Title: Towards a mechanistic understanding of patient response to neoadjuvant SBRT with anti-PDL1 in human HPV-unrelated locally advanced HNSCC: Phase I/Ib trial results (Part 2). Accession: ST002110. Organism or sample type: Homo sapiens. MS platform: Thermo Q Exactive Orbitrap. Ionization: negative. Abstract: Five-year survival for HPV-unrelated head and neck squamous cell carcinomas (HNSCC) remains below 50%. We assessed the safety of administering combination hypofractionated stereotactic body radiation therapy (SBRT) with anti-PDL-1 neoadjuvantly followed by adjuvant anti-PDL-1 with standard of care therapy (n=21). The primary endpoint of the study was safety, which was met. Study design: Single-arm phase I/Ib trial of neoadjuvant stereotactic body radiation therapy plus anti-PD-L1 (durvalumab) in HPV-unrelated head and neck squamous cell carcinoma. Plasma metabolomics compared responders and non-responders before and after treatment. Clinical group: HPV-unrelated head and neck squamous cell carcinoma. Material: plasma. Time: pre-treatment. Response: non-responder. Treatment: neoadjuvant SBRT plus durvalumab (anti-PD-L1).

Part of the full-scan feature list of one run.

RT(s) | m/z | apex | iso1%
43 | 374.969 | 1.3e5 | -
43 | 402.938 | 1.1e5 | -
43 | 524.005 | 1.1e5 | -
43 | 524.959 | 1.1e5 | -
43 | 442.956 | 1.1e5 | -
43 | 360.953 | 1.1e5 | -
43 | 142.974 | 1.1e5 | -
43 | 199.069 | 1.1e5 | -
43 | 484.941 | 1.0e5 | -
43 | 388.984 | 1.0e5 | -
43 | 388.922 | 9.9e4 | -
43 | 210.007 | 9.8e4 | -
43 | 428.940 | 9.7e4 | -
43 | 592.947 | 9.4e4 | -
43 | 470.925 | 9.3e4 | -
43 | 510.943 | 9.3e4 | -
43 | 362.981 | 9.0e4 | -
43 | 754.995 | 8.8e4 | -
43 | 701.023 | 8.6e4 | -
43 | 906.694 | 8.5e4 | -
43 | 552.928 | 8.4e4 | -
43 | 498.957 | 8.1e4 | -
43 | 538.975 | 7.9e4 | -
43 | 566.944 | 7.8e4 | -
43 | 578.931 | 7.7e4 | -
43 | 808.967 | 7.6e4 | -
43 | 336.947 | 7.5e4 | -
43 | 794.952 | 7.5e4 | -
43 | 306.981 | 7.3e4 | -
43 | 620.978 | 7.3e4 | -
43 | 780.936 | 7.3e4 | -
43 | 496.928 | 7.2e4 | -
43 | 606.962 | 7.1e4 | -
43 | 292.966 | 7.0e4 | -
43 | 470.987 | 7.0e4 | -
43 | 184.959 | 6.9e4 | -
43 | 538.912 | 6.7e4 | -
43 | 456.910 | 6.6e4 | -
43 | 430.969 | 6.3e4 | -
43 | 178.972 | 6.1e4 | -
43 | 552.991 | 6.0e4 | -
43 | 660.934 | 5.8e4 | -
43 | 322.931 | 5.6e4 | -
43 | 648.946 | 5.6e4 | -
43 | 268.960 | 5.5e4 | -
43 | 278.950 | 5.5e4 | -
43 | 254.944 | 5.4e4 | -
43 | 822.982 | 5.4e4 | -
43 | 580.959 | 5.3e4 | -
43 | 227.101 | 5.3e4 | -
43 | 350.963 | 5.1e4 | -
43 | 769.010 | 5.1e4 | -
43 | 85.039 | 5.0e4 | -
43 | 443.002 | 4.9e4 | -
43 | 271.070 | 4.8e4 | -
43 | 634.931 | 4.6e4 | -
43 | 328.943 | 4.6e4 | -
43 | 836.998 | 4.5e4 | -
43 | 512.971 | 4.5e4 | -
43 | 688.965 | 4.4e4 | -
43 | 404.935 | 4.4e4 | -
43 | 890.970 | 4.3e4 | -
43 | 633.036 | 4.3e4 | -
43 | 418.950 | 4.3e4 | -
43 | 620.915 | 4.2e4 | -
43 | 862.938 | 4.2e4 | -
43 | 674.950 | 4.2e4 | -
43 | 155.001 | 4.0e4 | -
43 | 403.000 | 3.9e4 | -
43 | 534.964 | 3.7e4 | -
43 | 281.073 | 3.7e4 | -
43 | 375.015 | 3.7e4 | -
43 | 500.954 | 3.7e4 | -
43 | 320.034 | 3.6e4 | -
43 | 307.958 | 3.6e4 | -
43 | 146.905 | 3.4e4 | -
43 | 268.942 | 3.4e4 | -
43 | 702.918 | 3.3e4 | -
43 | 688.903 | 3.1e4 | -
43 | 173.103 | 2.9e4 | -
43 | 146.045 | 2.6e4 | -
43 | 716.935 | 2.5e4 | -
43 | 728.922 | 2.3e4 | -
43 | 91.029 | 1.6e5 | -
43 | 766.920 | 7.0e4 | -
43 | 320.997 | 5.6e4 | -
43 | 876.953 | 4.6e4 | -
43 | 606.900 | 4.1e4 | -
43 | 617.932 | 2.5e4 | -
44 | 834.907 | 3.1e4 | -
44 | 118.040 | 3.0e4 | -
44 | 616.929 | 1.8e5 | -
44 | 698.933 | 1.0e5 | -
44 | 331.967 | 9.5e4 | 36
44 | 684.917 | 7.6e4 | -
44 | 752.904 | 4.3e4 | -
44 | 632.904 | 3.1e4 | -
44 | 714.906 | 2.5e4 | -
45 | 187.006 | 1.1e5 | -
45 | 564.915 | 4.8e4 | -
